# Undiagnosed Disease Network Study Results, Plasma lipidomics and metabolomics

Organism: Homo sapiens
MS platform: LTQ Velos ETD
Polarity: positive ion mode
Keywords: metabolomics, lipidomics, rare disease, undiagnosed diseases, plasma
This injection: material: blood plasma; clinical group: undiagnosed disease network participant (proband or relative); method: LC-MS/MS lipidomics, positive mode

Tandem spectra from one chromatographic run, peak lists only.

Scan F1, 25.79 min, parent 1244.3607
755.4879 390
895.8088 127
999.9059 535
1009.8905 451
1130.3090 999
1158.7192 170
1225.6615 406
1226.3519 78
1227.2419 417

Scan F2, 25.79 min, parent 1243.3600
887.5981 285
905.7042 813
965.5457 413
972.4825 385
1032.7053 193
1129.0299 303
1207.3141 276
1211.7402 654
1224.9263 999
1225.7301 965

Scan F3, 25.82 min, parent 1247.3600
281.0339 401
544.8900 89
601.0912 612
993.4749 423
1114.9930 399
1162.4883 481
1214.9779 292
1228.7659 424
1229.8376 999
1236.8173 72

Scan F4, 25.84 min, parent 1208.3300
280.9611 696
355.9889 528
357.0382 903
358.0759 547
430.1241 623
431.0261 999
432.0084 515
433.0405 513
505.0407 464
506.0740 438

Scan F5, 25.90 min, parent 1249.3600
915.7432 662
1117.3416 448
1126.2622 406
1131.4395 440
1162.1610 450
1164.8291 473
1187.7476 704
1213.4862 456
1230.9237 999
1231.8667 829

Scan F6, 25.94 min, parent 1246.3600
371.1003 160
898.0057 312
1115.7618 159
1185.7950 271
1186.9427 145
1202.9198 124
1210.1127 182
1225.0896 148
1227.9644 999
1228.9910 669

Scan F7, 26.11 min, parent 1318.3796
710.6696 174
941.5304 181
1089.7402 357
1161.9768 258
1204.6024 177
1261.9253 385
1280.8159 182
1282.1915 262
1300.2125 753
1301.3231 999

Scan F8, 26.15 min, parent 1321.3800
855.8015 740
916.7980 528
921.8347 333
1081.8263 325
1151.5414 557
1236.8638 435
1279.4175 558
1302.1030 999
1302.9188 569
1304.2770 354

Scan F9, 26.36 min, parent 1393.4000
373.1659 457
1048.7450 114
1059.9817 70
1081.1201 54
1113.3458 48
1170.7166 294
1235.1202 191
1355.8860 94
1370.8937 63
1375.1383 999

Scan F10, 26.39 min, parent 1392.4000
628.9179 537
1160.0814 803
1212.9984 224
1241.1337 561
1290.2832 362
1297.0186 295
1352.0028 999
1374.9583 288
1375.9960 351
1390.5558 275

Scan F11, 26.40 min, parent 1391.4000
1089.0615 309
1195.8789 497
1296.2075 480
1315.3071 234
1331.0773 232
1338.3970 215
1348.0669 393
1356.8861 265
1372.8353 455
1373.9885 999

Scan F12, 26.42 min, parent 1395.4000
900.7826 750
924.6914 525
1143.6630 503
1200.5659 498
1325.9562 550
1332.2888 736
1335.3787 817
1340.7799 999
1358.1370 558
1377.8383 786

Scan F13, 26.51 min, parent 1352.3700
281.1623 213
341.1579 676
355.0836 813
356.1227 344
357.1290 394
429.0656 999
430.1463 482
431.0853 251
503.1019 293
505.1038 265

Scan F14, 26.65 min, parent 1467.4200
1325.3859 350
1383.1329 733
1406.2590 142
1421.1846 388
1448.9258 999
1449.8992 380
1451.0099 428

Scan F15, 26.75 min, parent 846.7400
547.4820 160
548.4825 260
549.4950 322
573.4808 132
574.4893 173
575.4924 209
600.5635 185
601.5278 268
811.6583 149
829.7496 999

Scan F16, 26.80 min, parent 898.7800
597.5217 22
598.5217 55
599.5041 165
600.5076 374
601.4974 311
602.4895 47
603.5313 42
863.7255 49
880.7558 230
881.7197 999

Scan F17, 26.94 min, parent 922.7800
575.5158 238
576.5047 470
577.4803 317
599.5082 194
600.4908 82
601.4944 131
623.5139 116
625.5142 293
904.8630 149
905.7415 999

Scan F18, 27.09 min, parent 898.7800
575.5403 313
576.5513 888
577.5368 702
599.5350 83
600.5604 119
601.5405 130
624.5573 166
625.5465 186
880.7693 206
881.7456 999

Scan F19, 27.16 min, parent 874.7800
573.5753 342
574.5721 842
575.5481 875
576.5465 709
577.5109 480
601.5818 275
602.5632 846
603.5394 611
856.7891 471
857.7550 999

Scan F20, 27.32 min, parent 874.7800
574.4864 104
575.4541 194
576.4529 329
577.4508 336
578.4481 98
600.4786 269
601.4575 295
839.5906 123
856.9370 131
857.6855 999

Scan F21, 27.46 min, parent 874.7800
574.4849 167
575.4748 258
576.4855 253
577.4999 446
578.4919 362
579.4722 327
600.4776 267
601.4738 377
839.6777 149
857.6901 999

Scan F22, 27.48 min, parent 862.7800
562.4940 457
563.4741 680
564.4966 702
565.4913 704
577.4687 336
588.4958 334
589.4909 419
602.5052 457
603.4937 659
845.6652 999

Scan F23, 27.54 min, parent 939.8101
95.0864 958
126.9344 837
147.0322 765
283.0515 913
339.8666 809
345.7255 834
560.9186 999
575.7747 958
689.6428 827
776.4162 895

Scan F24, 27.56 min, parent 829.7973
95.0854 57
109.1010 45
121.1012 24
123.1167 33
135.1171 29
225.2215 118
272.2962 71
299.2580 25
523.4723 473
570.5477 999

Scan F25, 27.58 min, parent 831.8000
523.4305 125
524.4586 354
525.4399 326
570.5450 262
571.5405 883
572.4926 999
575.4512 31
814.6969 79

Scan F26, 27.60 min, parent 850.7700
549.4633 308
550.4509 999
551.4163 982
575.4500 164
576.4662 636
577.4545 867
578.4865 429
579.4522 484
605.4821 172
833.6642 311

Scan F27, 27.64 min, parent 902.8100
601.6078 391
602.5799 999
603.4945 599
604.4446 404
605.4388 192
866.7012 46
867.6865 53
884.7676 392
885.6915 398

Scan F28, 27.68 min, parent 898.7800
287.1449 74
313.1870 45
551.4244 286
577.4355 999
599.4269 312
601.4125 180
603.5760 67
625.4727 251
863.6669 60
881.6594 756

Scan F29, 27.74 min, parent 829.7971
95.0853 71
109.1012 47
123.1169 32
135.1168 21
225.2215 105
254.2861 24
272.2968 70
299.2583 26
523.4724 433
570.5479 999

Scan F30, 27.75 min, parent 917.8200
575.5269 149
613.4687 587
635.5270 588
636.4300 190
647.5533 338
648.5276 119
661.6106 270
857.7906 273
899.0472 217
899.8680 999

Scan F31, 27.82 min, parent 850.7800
550.4986 265
551.4919 441
552.5168 615
553.5662 650
575.5117 233
576.5515 883
577.5117 999
578.5070 193
579.4922 225
833.7511 139

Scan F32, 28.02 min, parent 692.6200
164.1647 30
189.0632 38
244.0095 33
369.3534 528
370.3470 999
371.3724 719
535.4352 31
592.5548 26
674.6428 83
675.6506 336

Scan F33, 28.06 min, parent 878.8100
577.6233 366
578.5529 999
579.4767 791
603.5382 164
604.5646 547
605.5097 486
860.9107 49
861.7542 158

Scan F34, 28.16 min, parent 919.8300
577.5113 186
603.4319 308
604.5687 219
615.5418 196
626.5339 183
637.4445 572
639.6371 220
667.4147 192
901.2249 327
901.9350 999

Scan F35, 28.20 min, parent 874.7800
575.5229 809
577.5288 762
601.5308 999
603.5198 102
839.7290 70
857.7482 481

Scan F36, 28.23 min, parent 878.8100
576.4605 52
577.5317 371
578.5045 999
579.4696 986
580.5009 67
581.4566 63
603.5178 140
604.4973 487
605.4901 641
861.6924 174

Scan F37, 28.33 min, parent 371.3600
162.0648 464
204.1115 467
216.1098 538
230.1370 461
243.1438 444
244.1538 999
258.1525 603
260.1615 697
274.2118 587
288.2103 637

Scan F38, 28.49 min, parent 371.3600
162.0721 508
190.0987 444
216.1159 477
244.1906 999
245.1863 584
258.1725 499
259.1807 444
260.1875 601
274.2163 438
288.2301 563

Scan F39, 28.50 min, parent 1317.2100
441.2311 104
1184.9930 145
1229.3109 123
1262.7286 124
1276.2610 102
1298.1189 140
1299.0212 999
1299.8459 639
1300.7897 109
1315.0608 83

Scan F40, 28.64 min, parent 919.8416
576.5845 266
578.5363 341
619.4197 574
620.5276 999
635.7589 348
636.7733 331
646.6812 298
900.9609 321
901.9311 325
902.8505 270

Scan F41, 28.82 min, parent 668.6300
283.2221 314
301.1938 144
311.2115 655
369.3474 509
370.3016 999
371.2949 621
610.2615 180
633.4696 138
650.7890 380
651.5118 306

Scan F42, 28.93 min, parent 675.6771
147.1162 169
191.1304 128
305.2455 615
306.2484 999
307.2505 491
353.2715 128
367.4170 153
371.3587 210
438.8977 126
566.5773 148

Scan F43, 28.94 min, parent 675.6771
243.2319 31
305.2112 732
306.2343 945
307.2276 496
368.6681 30
369.3120 999
370.2341 98
524.1662 28
616.9769 52
657.5045 150

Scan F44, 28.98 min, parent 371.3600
161.0225 456
216.1851 424
234.2308 426
243.1928 447
244.2273 999
258.2318 592
259.2678 428
260.2897 639
274.3320 486
288.2848 665

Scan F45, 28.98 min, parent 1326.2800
629.5795 265
1027.6196 248
1063.6605 159
1266.0485 408
1267.0997 503
1267.8842 521
1289.7196 177
1290.6157 212
1307.9156 245
1309.0342 999

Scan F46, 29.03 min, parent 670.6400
303.1754 999
369.4106 254
370.2894 480
371.3850 656
397.2141 77
480.8722 57
575.7262 108
635.2407 58
652.3785 261
653.5361 118

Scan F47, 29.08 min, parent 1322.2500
1039.7937 442
1070.2401 637
1142.5050 375
1185.3102 616
1207.8597 388
1244.0636 386
1262.0426 999
1264.8284 830
1268.6555 544
1304.1959 605

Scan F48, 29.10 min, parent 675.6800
305.1774 684
306.1820 999
307.2693 264
369.3770 31
370.3434 47
371.3103 24

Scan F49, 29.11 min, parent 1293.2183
1039.9146 342
1040.9910 305
1041.8308 922
1042.7960 999
1059.7485 278
1082.9554 324
1083.8308 235
1098.0238 231
1275.2994 268
1276.2294 638

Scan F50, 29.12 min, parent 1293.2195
1039.8569 423
1041.7983 999
1059.7993 447
1081.8783 519
1125.7013 267
1136.1987 204
1233.2443 203
1238.0829 216
1239.3966 253
1275.2960 899

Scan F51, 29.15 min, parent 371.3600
162.1160 487
176.1129 436
190.1796 449
234.2458 567
244.2357 999
245.2425 519
258.2647 512
259.2853 515
260.2985 603
288.3068 542

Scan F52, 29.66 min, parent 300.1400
105.9606 221
114.0989 235
181.2037 148
212.2189 211
245.2180 159
254.1799 177
258.9609 226
272.2860 221
274.0850 201
283.2683 999

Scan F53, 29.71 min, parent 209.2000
100.0791 28
139.0498 129
148.9772 999
151.1286 21
153.0900 37
166.9839 533
182.1555 144
190.9703 862
191.8675 28

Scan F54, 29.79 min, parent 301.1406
139.9362 143
158.9800 107
176.9636 180
189.0808 283
197.0393 91
217.1105 76
240.1931 999
244.9086 637
284.1696 303
301.1434 914

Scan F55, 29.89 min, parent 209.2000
139.0868 97
148.9985 999
149.9324 22
153.1782 24
166.9799 564
190.9670 799
191.9080 25

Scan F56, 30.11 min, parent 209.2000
100.1399 34
139.0616 74
149.0027 999
153.0763 21
166.8935 533
167.8180 30
182.1547 89
191.0781 732
191.8031 29

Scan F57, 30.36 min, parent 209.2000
139.1248 69
148.9548 999
167.0170 470
168.1020 26
190.9723 834

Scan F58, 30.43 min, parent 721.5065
585.2061 323
595.3018 783
597.5507 312
636.2015 531
661.5453 907
662.6284 348
663.4614 500
702.7214 300
703.5654 999
704.4750 562

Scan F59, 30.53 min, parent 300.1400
98.0816 151
114.1101 180
200.1118 50
223.8219 62
224.8327 176
245.0909 457
255.9441 362
282.2158 927
283.3334 999

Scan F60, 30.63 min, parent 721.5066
585.4255 196
586.0935 164
595.4317 278
636.3318 223
661.4088 349
663.3052 286
702.7478 216
703.5605 310
704.5731 182
721.4963 999

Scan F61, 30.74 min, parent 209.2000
139.0349 100
148.9600 999
153.0526 31
167.0028 493
189.9474 70
191.0166 892

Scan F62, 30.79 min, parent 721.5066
123.0419 472
184.0737 637
357.1457 460
358.1499 272
371.1625 999
469.1964 480
596.6362 313
629.4107 241
639.2620 231
647.3743 268

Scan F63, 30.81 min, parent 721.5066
585.2189 443
595.3323 819
597.4867 266
636.3229 283
636.9496 413
661.5054 683
663.2053 750
702.6442 395
703.5361 999
704.5336 386

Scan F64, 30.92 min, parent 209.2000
139.0209 134
148.9635 999
153.0260 24
166.9597 565
182.2051 167
190.9548 936

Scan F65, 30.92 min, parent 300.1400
171.0080 151
185.2363 65
240.1143 351
245.2229 999
258.1966 115
272.1170 53
283.1940 186

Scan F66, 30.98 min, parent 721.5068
123.0418 324
143.8899 313
184.0746 549
197.0807 349
357.1451 508
371.1619 999
372.1641 540
426.0367 279
469.1935 368
595.3416 509

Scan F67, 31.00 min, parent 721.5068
585.2593 441
595.3264 666
607.2920 267
636.3924 821
637.3152 264
661.5433 834
663.4518 628
702.7185 478
703.6747 999
704.6362 515

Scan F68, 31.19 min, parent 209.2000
100.0833 27
139.0159 123
148.9536 999
153.0791 46
163.0971 23
167.0208 467
181.1668 25
182.2176 127
190.9815 806

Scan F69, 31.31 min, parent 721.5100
387.2311 267
585.2640 660
595.3499 587
636.3135 992
661.4092 421
663.4407 528
685.3909 296
702.5478 263
703.4921 999
704.4496 525

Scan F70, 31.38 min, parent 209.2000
100.0662 30
138.9664 114
148.9616 999
166.9580 463
167.8825 27
182.1987 107
190.9377 816

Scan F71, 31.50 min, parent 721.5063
585.1406 448
595.4286 814
597.5345 415
636.2510 513
661.4873 595
663.2267 291
685.4398 314
702.5593 471
703.5045 999
704.4866 686

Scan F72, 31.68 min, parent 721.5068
585.0586 391
591.3358 231
595.3072 999
597.4796 248
636.3276 481
661.3127 865
663.3862 333
702.6254 517
703.5359 879
704.4238 408

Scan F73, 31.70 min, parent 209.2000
100.1384 23
139.1057 95
148.9965 999
153.1420 41
166.9849 599
182.2195 84
190.9621 856

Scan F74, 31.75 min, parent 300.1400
56.9142 269
199.0860 138
226.0851 174
241.2256 309
245.1287 867
254.3136 999
265.9288 156
282.2293 142
283.1930 576
283.8526 420

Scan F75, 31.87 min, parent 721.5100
595.4120 823
636.2462 467
636.9636 367
661.3726 742
662.3322 282
685.6058 255
702.6779 251
703.7280 999
704.7442 383
712.4318 238

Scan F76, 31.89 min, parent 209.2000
139.1003 128
148.9595 999
153.1526 29
166.9321 466
182.1882 94
190.1686 71
191.0048 766
191.8976 22

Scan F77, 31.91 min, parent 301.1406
101.9753 349
127.0131 247
195.0850 162
212.8304 351
237.0294 99
245.1187 999
259.1486 114
265.0768 189
266.2594 81
283.2455 786

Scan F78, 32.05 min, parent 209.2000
139.1263 132
148.9746 999
166.9587 460
190.9833 718
191.8789 31

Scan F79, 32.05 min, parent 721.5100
123.0417 382
184.0739 429
269.1335 355
342.9373 335
357.1467 632
371.1623 999
372.1617 386
438.0094 333
595.3394 856
663.9466 327

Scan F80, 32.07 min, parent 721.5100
585.1646 473
595.3592 528
636.1945 590
660.7664 243
661.4035 480
663.2051 414
686.3529 246
702.6135 420
703.4755 999
704.3280 447

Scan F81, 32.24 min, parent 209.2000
100.0392 26
139.1678 133
149.0106 999
153.1667 30
163.0663 21
167.0838 468
167.9365 21
190.0196 35
191.0574 925
192.1970 27

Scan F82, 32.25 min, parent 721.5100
107.9669 815
121.8352 429
184.0727 596
295.1526 422
344.3712 483
357.1446 999
371.1627 943
505.4418 416
545.4157 411
595.3384 943

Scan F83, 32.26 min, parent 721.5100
585.1875 500
591.2767 436
595.3075 797
597.5533 248
636.3005 707
661.2304 999
685.4019 316
702.5005 386
703.4584 854
704.3774 536

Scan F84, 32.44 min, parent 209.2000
100.0843 33
139.0519 89
149.0007 999
166.9815 519
167.8580 23
182.1953 86
190.9965 868

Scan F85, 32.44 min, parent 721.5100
123.0418 271
184.0732 394
197.0797 263
357.1468 529
371.1630 999
372.1682 284
580.4595 244
595.3338 601
669.1886 252
704.4215 254

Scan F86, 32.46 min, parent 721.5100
585.1901 269
595.3246 789
634.6555 271
636.2013 568
636.9901 258
647.5298 289
661.4849 727
663.4409 402
702.8502 530
703.7295 999

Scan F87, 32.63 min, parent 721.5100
158.0548 269
171.2238 278
192.1292 300
207.0378 270
357.1485 404
371.1647 999
434.0661 360
513.9244 303
566.6772 273
595.3323 604

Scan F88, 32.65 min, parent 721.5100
443.1439 118
585.0790 227
595.3478 283
636.3909 282
661.5494 326
663.4368 135
685.2078 133
702.6666 218
703.5189 409
721.5162 999

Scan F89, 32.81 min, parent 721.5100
184.0743 373
197.0795 432
357.1466 743
371.1624 835
387.1371 257
420.8078 287
439.1145 321
469.1974 443
595.3347 999
688.3391 289

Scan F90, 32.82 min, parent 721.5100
585.2774 232
595.3444 754
636.3202 584
637.1801 245
647.2470 300
661.3594 854
663.4801 340
702.5495 275
703.4434 999
704.3998 660

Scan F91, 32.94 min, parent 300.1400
167.0924 228
177.1644 52
179.1720 220
197.0984 65
240.1149 87
245.0636 161
280.1068 469
282.3449 999
283.2116 587

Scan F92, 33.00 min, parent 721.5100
97.0906 418
128.1169 400
184.0726 716
255.1196 596
357.1446 636
371.1632 999
373.1438 453
423.1172 428
560.0880 420
595.3351 683

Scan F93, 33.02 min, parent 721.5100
584.9937 170
585.9814 165
591.3380 162
595.3363 443
633.0626 178
636.2222 667
661.3664 547
663.4684 255
703.2976 999
704.3235 313

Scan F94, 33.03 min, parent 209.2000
135.0826 23
139.0457 172
148.9650 999
153.0447 22
166.9755 522
168.0800 20
190.0118 43
191.0491 744

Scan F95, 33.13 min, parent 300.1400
115.0211 260
124.1205 53
196.1523 117
201.0044 152
227.2870 236
245.0874 203
257.1787 193
258.1994 395
282.1476 999
283.2070 246

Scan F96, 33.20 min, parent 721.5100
595.2965 552
607.1966 179
636.2439 620
637.0317 243
661.3177 999
663.3495 363
685.6520 244
702.7486 207
703.6156 872
704.5983 297

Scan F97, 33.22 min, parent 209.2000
100.0702 46
139.1210 130
148.9212 999
151.0701 23
153.1143 41
167.0232 578
182.1278 153
190.9232 997
192.0045 25

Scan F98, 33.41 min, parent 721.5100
585.1314 342
585.9641 308
595.2131 999
636.3739 970
661.5189 627
662.4370 293
663.3135 568
702.7021 376
703.6105 844
704.5975 522

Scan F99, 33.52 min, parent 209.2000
134.9678 23
139.0454 130
148.9559 999
152.0960 23
153.0813 27
166.9493 523
167.8699 21
190.9305 865

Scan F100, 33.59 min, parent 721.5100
123.0423 442
135.0942 344
137.0588 462
184.0746 677
217.1375 361
308.8502 375
357.1493 724
371.1657 837
372.1620 568
595.3389 999
